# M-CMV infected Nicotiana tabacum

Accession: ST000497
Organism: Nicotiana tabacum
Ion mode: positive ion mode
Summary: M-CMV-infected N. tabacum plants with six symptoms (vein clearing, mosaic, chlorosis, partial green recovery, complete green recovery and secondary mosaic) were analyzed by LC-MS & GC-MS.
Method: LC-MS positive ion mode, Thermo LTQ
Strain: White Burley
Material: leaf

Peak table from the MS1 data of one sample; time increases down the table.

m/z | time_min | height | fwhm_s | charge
255.4 | 5.31 | 1.1e6 | 2 | 1
277.3 | 5.31 | 8.8e4 | 2 | -
220.1 | 5.31 | 6.1e4 | 2 | -
295.8 | 5.32 | 1.2e5 | 2 | -
555.2 | 5.32 | 1.0e5 | 1 | 1
279.1 | 5.33 | 3.2e6 | 2 | 1
301.2 | 5.33 | 7.1e5 | 2 | 1
579.0 | 5.33 | 6.0e5 | 2 | 1
509.4 | 5.33 | 2.6e5 | 2 | 1
504.3 | 5.33 | 1.7e5 | 2 | 1
578.4 | 5.33 | 1.3e5 | 2 | -
573.9 | 5.33 | 8.6e4 | 2 | 1
96.1 | 5.34 | 1.2e5 | 3 | -
289.3 | 5.34 | 1.1e5 | 2 | -
399.3 | 5.35 | 7.5e4 | 1 | 1
288.2 | 5.35 | 6.3e4 | 5 | -
86.9 | 5.38 | 2.2e5 | 53 | -
699.6 | 5.39 | 9.7e5 | 2 | 1
695.4 | 5.39 | 1.6e5 | 4 | 1
310.3 | 5.39 | 6.3e4 | 2 | -
626.3 | 5.39 | 5.7e4 | 6 | 1
386.1 | 5.39 | 5.5e4 | 2 | 1
369.3 | 5.39 | 5.2e4 | 2 | 1
694.1 | 5.40 | 2.7e5 | 2 | -
965.9 | 5.40 | 1.8e5 | 6 | 1
295.3 | 5.40 | 8.0e4 | 2 | -
289.3 | 5.41 | 2.5e6 | 2 | 1
329.4 | 5.41 | 1.4e6 | 2 | 1
635.2 | 5.41 | 7.5e5 | 2 | 1
634.6 | 5.41 | 1.8e5 | 2 | -
303.4 | 5.41 | 1.8e5 | 2 | -
559.6 | 5.41 | 1.7e5 | 2 | -
577.4 | 5.41 | 1.0e5 | 3 | 1
960.4 | 5.41 | 9.5e4 | 4 | -
397.1 | 5.41 | 7.6e4 | 2 | 1
324.1 | 5.42 | 9.3e5 | 1 | 1
271.3 | 5.42 | 7.7e5 | 2 | 1
306.1 | 5.42 | 4.2e5 | 2 | 1
632.5 | 5.42 | 1.4e5 | 5 | 1
323.5 | 5.42 | 1.1e5 | 3 | -
304.1 | 5.43 | 8.5e5 | 2 | 1
309.3 | 5.43 | 1.5e5 | 2 | -
287.1 | 5.43 | 9.9e4 | 2 | -
297.3 | 5.44 | 5.2e4 | 3 | -
537.5 | 5.45 | 4.2e5 | 2 | 1
932.5 | 5.45 | 3.6e5 | 5 | 1
532.3 | 5.45 | 2.8e5 | 1 | -
937.8 | 5.46 | 1.1e6 | 4 | 1
701.6 | 5.47 | 1.2e5 | 2 | -
931.8 | 5.47 | 5.4e4 | 4 | -
316.2 | 5.48 | 1.1e5 | 2 | -
303.4 | 5.48 | 7.8e4 | 2 | -
299.2 | 5.48 | 7.7e4 | 3 | 1
321.4 | 5.48 | 5.1e4 | 3 | -
289.3 | 5.49 | 1.8e6 | 2 | 1
329.4 | 5.49 | 9.1e5 | 2 | 1
271.3 | 5.49 | 6.1e5 | 2 | 1
306.2 | 5.49 | 4.3e5 | 2 | 1
636.3 | 5.49 | 3.0e5 | 2 | -
559.6 | 5.49 | 1.4e5 | 2 | 1
577.6 | 5.49 | 8.0e4 | 2 | 1
96.1 | 5.49 | 1.1e5 | 14 | -
793.8 | 5.49 | 1.1e5 | 3 | -
799.8 | 5.51 | 1.3e6 | 3 | 1
794.4 | 5.51 | 6.4e5 | 3 | 1
520.5 | 5.51 | 8.4e4 | 1 | 1
318.2 | 5.51 | 7.3e4 | 5 | -
654.2 | 5.52 | 2.2e5 | 2 | 1
637.6 | 5.52 | 1.1e5 | 2 | 1
379.2 | 5.52 | 2.4e5 | 2 | 1
780.7 | 5.53 | 2.5e5 | 4 | 1
289.3 | 5.53 | 1.3e5 | 2 | -
723.8 | 5.53 | 1.1e5 | 2 | 1
758.7 | 5.54 | 5.5e5 | 5 | 1
423.3 | 5.54 | 1.2e5 | 2 | 1
329.5 | 5.54 | 1.1e5 | 1 | -
324.3 | 5.54 | 7.1e4 | 2 | -
763.8 | 5.54 | 7.1e4 | 5 | -
769.8 | 5.56 | 1.1e6 | 3 | 1
764.4 | 5.56 | 5.2e5 | 3 | 1
325.4 | 5.58 | 1.1e5 | 2 | 1
320.2 | 5.58 | 1.0e5 | 2 | 1
963.9 | 5.58 | 7.5e4 | 6 | 1
885.7 | 5.59 | 2.9e5 | 11 | 1
907.7 | 5.59 | 1.6e5 | 6 | 1
332.2 | 5.61 | 1.4e5 | 2 | 1
717.7 | 5.61 | 6.1e4 | 3 | 1
308.0 | 5.62 | 6.6e4 | 1 | -
721.8 | 5.62 | 7.1e4 | 5 | 1
496.7 | 5.63 | 6.3e4 | 2 | 1
372.3 | 5.63 | 6.0e4 | 2 | 1
377.4 | 5.63 | 5.4e4 | 2 | -
959.8 | 5.65 | 2.1e6 | 3 | 1
731.8 | 5.65 | 5.7e4 | 2 | 1
954.4 | 5.66 | 5.4e5 | 3 | 1
444.3 | 5.66 | 1.6e5 | 2 | 1
784.8 | 5.67 | 7.5e4 | 5 | -
536.2 | 5.68 | 1.5e5 | 3 | -
537.2 | 5.68 | 9.7e4 | 3 | -
538.2 | 5.68 | 6.3e4 | 3 | 1
871.8 | 5.68 | 9.9e5 | 14 | 1
699.7 | 5.68 | 1.2e5 | 19 | -
806.8 | 5.68 | 5.3e4 | 3 | 1
785.8 | 5.69 | 6.6e4 | 4 | 1
797.8 | 5.69 | 5.3e4 | 4 | -
271.3 | 5.70 | 5.5e4 | 5 | -
873.8 | 5.71 | 1.9e5 | 16 | 1
893.7 | 5.72 | 1.7e5 | 14 | 1
829.8 | 5.72 | 1.2e5 | 2 | 1
601.6 | 5.72 | 1.2e5 | 2 | 1
915.9 | 5.72 | 9.2e4 | 4 | 1
951.9 | 5.72 | 6.2e4 | 3 | 1
306.1 | 5.73 | 1.8e5 | 2 | 1
256.4 | 5.73 | 1.5e5 | 2 | 1
289.3 | 5.73 | 1.2e5 | 2 | 1
311.4 | 5.73 | 8.4e4 | 2 | 1
832.1 | 5.73 | 5.8e4 | 5 | 1
910.7 | 5.74 | 5.8e4 | 9 | 1
887.8 | 5.75 | 1.0e5 | 18 | -
686.3 | 5.75 | 5.1e4 | 4 | 1
282.4 | 5.76 | 9.1e4 | 2 | 1
909.8 | 5.76 | 6.8e4 | 16 | -
630.6 | 5.76 | 5.4e4 | 4 | 1
348.2 | 5.77 | 2.4e6 | 2 | 1
683.0 | 5.77 | 1.4e6 | 2 | 1
353.4 | 5.77 | 1.4e6 | 2 | 1
331.3 | 5.77 | 2.3e5 | 2 | 1
421.2 | 5.77 | 6.2e4 | 2 | 1
635.7 | 5.77 | 5.7e4 | 3 | 1
681.4 | 5.77 | 5.7e4 | 2 | -
772.4 | 5.78 | 2.1e5 | 4 | 1
347.6 | 5.78 | 1.8e5 | 2 | -
888.7 | 5.78 | 7.9e4 | 15 | 1
682.0 | 5.78 | 5.2e4 | 2 | -
777.8 | 5.79 | 4.8e5 | 5 | -
601.5 | 5.79 | 7.6e4 | 2 | 1
778.8 | 5.82 | 2.3e5 | 7 | 1
756.7 | 5.84 | 3.3e5 | 4 | 1
936.0 | 5.84 | 5.9e4 | 5 | -
941.9 | 5.86 | 2.7e5 | 5 | 1
771.8 | 5.86 | 2.4e5 | 3 | -
813.8 | 5.86 | 1.5e5 | 2 | 1
766.4 | 5.86 | 7.6e4 | 4 | 1
936.6 | 5.86 | 6.7e4 | 4 | -
782.7 | 5.87 | 3.9e5 | 3 | 1
770.5 | 5.88 | 7.2e4 | 4 | -
775.8 | 5.89 | 2.6e5 | 4 | 1
804.8 | 5.89 | 2.3e5 | 8 | 1
803.9 | 5.91 | 3.9e5 | 5 | -
551.5 | 5.92 | 2.1e5 | 3 | 1
599.5 | 5.92 | 1.4e5 | 2 | 1
568.6 | 5.92 | 1.2e5 | 2 | 1
799.6 | 5.92 | 5.9e4 | 4 | -
811.8 | 5.93 | 1.4e5 | 3 | 1
96.0 | 5.95 | 8.7e4 | 13 | -
663.6 | 5.96 | 3.3e5 | 3 | 1
680.3 | 5.96 | 1.7e5 | 4 | 1
806.8 | 5.96 | 1.2e5 | 2 | 1
784.7 | 5.96 | 1.2e5 | 3 | 1
685.7 | 5.96 | 7.5e4 | 3 | 1
939.9 | 5.97 | 3.9e5 | 3 | 1
284.4 | 5.97 | 1.6e5 | 2 | 1
801.8 | 5.97 | 6.7e4 | 3 | -
679.6 | 5.97 | 5.2e4 | 3 | -
961.9 | 5.98 | 8.5e4 | 3 | 1
934.5 | 5.98 | 1.4e5 | 5 | 1
792.4 | 6.00 | 1.5e6 | 3 | 1
613.7 | 6.00 | 1.2e5 | 3 | 1
791.9 | 6.00 | 3.9e5 | 3 | -
391.2 | 6.00 | 3.7e5 | 2 | 1
413.5 | 6.00 | 8.0e4 | 2 | 1
797.8 | 6.01 | 1.7e6 | 4 | 1
388.2 | 6.02 | 7.5e4 | 2 | 1
770.5 | 6.02 | 1.6e5 | 5 | 1
376.2 | 6.03 | 2.5e6 | 2 | 1
739.0 | 6.03 | 2.0e6 | 3 | 1
381.4 | 6.03 | 1.3e6 | 2 | 1
359.4 | 6.03 | 2.6e5 | 2 | 1
714.4 | 6.03 | 1.8e5 | 3 | 1
737.9 | 6.04 | 1.9e5 | 3 | -
700.6 | 6.06 | 1.9e5 | 8 | -
608.5 | 6.06 | 6.3e4 | 5 | 1
796.4 | 6.07 | 6.0e5 | 3 | -
775.8 | 6.07 | 5.8e5 | 5 | 1
96.2 | 6.07 | 1.1e5 | 3 | -
795.8 | 6.07 | 9.1e4 | 3 | -
817.6 | 6.07 | 6.9e4 | 3 | 1
801.8 | 6.08 | 3.3e6 | 3 | 1
593.6 | 6.08 | 7.5e4 | 2 | 1
877.0 | 6.09 | 6.5e4 | 2 | 1
965.9 | 6.10 | 4.0e5 | 2 | 1
736.8 | 6.10 | 2.1e5 | 5 | -
968.9 | 6.10 | 5.3e4 | 2 | -
803.9 | 6.10 | 5.1e5 | 6 | -
705.8 | 6.10 | 6.2e4 | 3 | 1
417.5 | 6.11 | 6.1e5 | 3 | 1
826.0 | 6.11 | 1.0e5 | 3 | -
395.3 | 6.12 | 1.2e7 | 3 | 1
811.2 | 6.12 | 7.4e6 | 2 | 1
805.5 | 6.12 | 7.2e6 | 3 | -
